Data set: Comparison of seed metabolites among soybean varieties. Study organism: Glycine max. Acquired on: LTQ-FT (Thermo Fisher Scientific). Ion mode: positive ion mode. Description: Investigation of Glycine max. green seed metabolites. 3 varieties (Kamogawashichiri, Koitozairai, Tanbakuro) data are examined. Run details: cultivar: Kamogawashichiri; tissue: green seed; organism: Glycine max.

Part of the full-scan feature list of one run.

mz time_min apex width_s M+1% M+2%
230.990 7.23 6.6e3 23 - -
210.061 7.23 5.6e3 19 - -
402.088 7.23 4.2e3 21 - -
423.017 7.23 4.1e3 21 - -
1101.575 7.23 9.4e2 29 92 -
230.983 7.23 9.2e2 15 - -
423.005 7.23 8.3e2 30 - -
230.994 7.27 1.4e3 14 - -
609.266 7.27 1.4e3 9 - -
552.178 7.31 5.5e3 34 - -
230.991 7.31 5.2e3 10 - -
360.155 7.31 2.3e3 47 - -
381.036 7.31 1.1e3 90 - -
552.157 7.31 9.3e2 21 - -
235.180 7.35 5.4e3 27 - -
360.160 7.35 1.7e3 47 - -
552.190 7.35 9.9e2 24 - -
906.430 7.39 2.7e3 34 94 -
210.062 7.39 2.2e3 22 - -
360.141 7.39 2.0e3 55 - -
378.016 7.39 1.5e3 29 - -
381.069 7.39 1.4e3 21 - -
360.144 7.39 1.1e3 37 - -
360.137 7.39 1.1e3 44 - -
235.173 7.39 8.9e2 81 - -
765.136 7.39 8.6e2 10 - -
379.039 7.43 1.7e3 21 - -
376.019 7.43 1.4e3 29 - -
703.270 7.43 1.0e3 44 - -
380.032 7.48 5.0e3 39 - -
981.475 7.48 1.3e3 56 136 -
1119.817 7.48 8.5e2 61 - -
235.180 7.52 5.6e3 74 18 -
1102.787 7.52 1.3e3 296 - -
1118.777 7.52 1.2e3 21 91 -
377.041 7.52 1.2e3 27 - -
380.038 7.52 1.0e3 230 - -
1118.638 7.52 1.0e3 42 - -
1494.881 7.52 9.7e2 34 - -
304.641 7.52 9.2e2 280 - -
